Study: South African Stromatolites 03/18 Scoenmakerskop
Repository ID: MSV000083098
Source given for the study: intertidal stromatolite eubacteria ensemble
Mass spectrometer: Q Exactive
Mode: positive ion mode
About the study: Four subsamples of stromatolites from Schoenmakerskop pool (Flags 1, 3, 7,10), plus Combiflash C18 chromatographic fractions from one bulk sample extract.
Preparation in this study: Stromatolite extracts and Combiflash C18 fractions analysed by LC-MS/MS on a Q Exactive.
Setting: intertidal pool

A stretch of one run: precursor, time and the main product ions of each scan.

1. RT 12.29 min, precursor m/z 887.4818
| mz | Abund |
| :--- | :--- |
| 609.1949 | 100 |
| 591.2614 | 42 |
| 531.2404 | 23 |
| 887.4896 | 12 |
| 559.2341 | 11 |
| 609.2726 | 9 |
| 485.2332 | 6 |
| 515.2423 | 6 |
| 535.1583 | 6 |
| 503.2467 | 6 |
| 549.2515 | 6 |
| 608.2648 | 5 |
| 521.2130 | 3 |
| 475.2129 | 2 |
| 91.9060 | 2 |
| 541.2274 | 2 |
| 608.1745 | 2 |

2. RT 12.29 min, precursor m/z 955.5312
| mz | Abund |
| :--- | :--- |
| 559.2197 | 100 |
| 609.1974 | 74 |
| 541.2094 | 55 |
| 558.2124 | 45 |
| 887.4918 | 19 |
| 485.1837 | 17 |
| 497.1837 | 11 |
| 618.2466 | 10 |
| 486.1940 | 8 |
| 91.9022 | 6 |
| 609.1057 | 6 |
| 441.1927 | 5 |
| 469.1869 | 5 |
| 617.2456 | 5 |
| 535.1575 | 4 |
| 645.2076 | 4 |
| 499.1983 | 4 |
| 871.8849 | 3 |
| 91.9069 | 3 |
| 583.7826 | 3 |
| 92.1180 | 3 |
| 160.9250 | 3 |
| 80.9432 | 3 |

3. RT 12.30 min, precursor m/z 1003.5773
| mz | Abund |
| :--- | :--- |
| 643.2176 | 100 |
| 675.2448 | 87 |
| 707.2692 | 75 |
| 631.2537 | 48 |
| 985.5679 | 33 |
| 599.2274 | 23 |
| 661.2268 | 16 |
| 539.2061 | 15 |
| 1003.5708 | 14 |
| 555.2328 | 13 |
| 584.2079 | 12 |
| 644.2215 | 11 |
| 693.2535 | 11 |
| 571.2336 | 10 |
| 517.2225 | 10 |
| 540.2126 | 9 |
| 663.2779 | 9 |
| 513.2329 | 8 |
| 971.5401 | 8 |
| 617.2424 | 7 |
| 525.1902 | 7 |
| 557.2123 | 6 |
| 511.2091 | 5 |
| 484.2262 | 5 |
| 512.2216 | 5 |
| 585.2097 | 5 |
| 523.2135 | 4 |
| 587.2600 | 4 |
| 588.2266 | 4 |
| 616.2352 | 4 |
| 541.2252 | 4 |
| 575.2333 | 4 |
| 427.1862 | 4 |
| 909.8140 | 4 |
| 191.1961 | 4 |
| 81.0874 | 3 |

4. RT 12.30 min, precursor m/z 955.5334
| mz | Abund |
| :--- | :--- |
| 559.2201 | 100 |
| 609.1965 | 59 |
| 541.2094 | 46 |
| 558.2117 | 38 |
| 887.4912 | 18 |
| 485.1850 | 13 |
| 497.1826 | 9 |
| 486.1932 | 6 |
| 618.2510 | 5 |
| 91.9042 | 5 |
| 535.1596 | 5 |
| 469.1829 | 4 |
| 617.2530 | 4 |
| 441.1924 | 3 |
| 414.1735 | 3 |
| 443.2092 | 3 |
| 677.2299 | 3 |
| 236.0044 | 3 |
| 513.1657 | 3 |
| 521.2231 | 3 |
| 496.9140 | 2 |
| 456.1513 | 2 |
| 177.1870 | 2 |
| 175.1239 | 2 |
| 95.0859 | 2 |

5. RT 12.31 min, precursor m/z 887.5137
| mz | Abund |
| :--- | :--- |
| 591.2612 | 100 |
| 609.1953 | 72 |
| 531.2391 | 54 |
| 559.2347 | 23 |
| 609.2758 | 23 |
| 515.2448 | 18 |
| 503.2450 | 16 |
| 485.2360 | 13 |
| 549.2525 | 11 |
| 608.2673 | 10 |
| 887.5054 | 7 |
| 521.2549 | 6 |
| 535.1633 | 6 |
| 459.2195 | 5 |
| 548.2441 | 4 |
| 475.2148 | 4 |
| 541.2244 | 4 |
| 590.2510 | 3 |
| 477.2253 | 3 |
| 513.2286 | 3 |
| 536.2434 | 3 |
| 869.5566 | 3 |
| 533.2595 | 3 |
| 489.2292 | 2 |
| 457.2332 | 2 |

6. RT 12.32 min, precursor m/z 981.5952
| mz | Abund |
| :--- | :--- |
| 621.2352 | 100 |
| 653.2613 | 38 |
| 535.2346 | 15 |
| 517.2249 | 13 |
| 593.2405 | 13 |
| 533.2178 | 13 |
| 491.2478 | 9 |
| 549.2515 | 8 |
| 516.2158 | 8 |
| 566.2537 | 7 |
| 490.2378 | 7 |
| 489.2332 | 7 |
| 534.2264 | 7 |
| 635.2513 | 7 |
| 561.2142 | 6 |
| 577.2462 | 6 |
| 567.2609 | 6 |
| 519.2032 | 5 |
| 639.2442 | 5 |
| 671.2726 | 4 |
| 565.2460 | 4 |
| 575.2294 | 4 |
| 237.1392 | 4 |
| 536.2446 | 4 |
| 269.1288 | 4 |
| 83.0857 | 4 |
| 603.2248 | 4 |
| 543.2048 | 3 |
| 515.2095 | 3 |
| 225.1391 | 3 |
| 594.2463 | 3 |
| 579.2247 | 3 |
| 97.1014 | 3 |
| 475.2145 | 3 |
| 507.2468 | 3 |
| 899.5313 | 3 |

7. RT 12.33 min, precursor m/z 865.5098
| mz | Abund |
| :--- | :--- |
| 525.2142 | 100 |
| 543.2245 | 63 |
| 587.2145 | 58 |
| 514.1813 | 7 |
| 470.1931 | 6 |
| 586.2073 | 5 |
| 513.1757 | 4 |
| 587.1213 | 3 |
| 469.1848 | 2 |
| 510.1916 | 2 |
| 442.1978 | 2 |

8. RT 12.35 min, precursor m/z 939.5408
| mz | Abund |
| :--- | :--- |
| 602.2336 | 100 |
| 601.2318 | 47 |
| 629.2245 | 23 |
| 526.2131 | 21 |
| 556.1902 | 20 |
| 525.2151 | 20 |
| 514.1816 | 14 |
| 555.1885 | 11 |
| 880.5239 | 9 |
| 513.1746 | 8 |
| 661.2548 | 6 |
| 528.2008 | 5 |
| 91.9022 | 5 |
| 565.4482 | 4 |
| 470.8710 | 4 |
| 91.9067 | 4 |
| 543.2267 | 4 |
| 732.8424 | 3 |
| 723.0770 | 3 |
| 300.9746 | 3 |
| 379.2517 | 3 |
| 173.0372 | 3 |

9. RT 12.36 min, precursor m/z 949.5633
| mz | Abund |
| :--- | :--- |
| 621.2361 | 100 |
| 653.2603 | 16 |
| 281.1295 | 14 |
| 593.2467 | 12 |
| 639.2465 | 10 |
| 671.2828 | 9 |
| 515.2099 | 8 |
| 517.2241 | 8 |
| 835.1776 | 7 |
| 672.1753 | 7 |
| 215.8789 | 7 |
| 533.2214 | 7 |
| 271.1101 | 6 |
| 381.9054 | 6 |
| 225.1385 | 6 |
| 489.2306 | 6 |
| 260.8949 | 6 |
| 83.0858 | 6 |
| 109.9216 | 5 |

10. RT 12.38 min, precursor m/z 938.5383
| mz | Abund |
| :--- | :--- |
| 601.2302 | 100 |
| 525.2148 | 27 |
| 555.1865 | 19 |
| 628.2164 | 9 |
| 513.1774 | 9 |
| 879.5208 | 5 |
| 527.1932 | 5 |
| 469.1878 | 4 |
| 856.4222 | 3 |
| 171.9525 | 2 |
| 180.2278 | 2 |
| 219.8675 | 2 |

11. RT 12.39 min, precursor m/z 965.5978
| mz | Abund |
| :--- | :--- |
| 537.2501 | 100 |
| 519.2401 | 35 |
| 569.2786 | 30 |
| 536.2440 | 13 |
| 829.6548 | 11 |
| 463.2128 | 10 |
| 475.2140 | 9 |
| 253.3092 | 4 |

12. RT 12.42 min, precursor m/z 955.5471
| mz | Abund |
| :--- | :--- |
| 559.2195 | 100 |
| 541.2084 | 42 |
| 558.2108 | 35 |
| 485.1845 | 14 |
| 645.2201 | 7 |
| 559.1353 | 6 |
| 497.1837 | 5 |
| 677.2543 | 5 |
| 486.1902 | 5 |
| 91.9053 | 4 |
| 441.1925 | 4 |
| 384.0796 | 4 |
| 499.2025 | 3 |
| 601.2434 | 3 |
| 473.1871 | 3 |
| 282.3459 | 3 |
| 119.0857 | 3 |
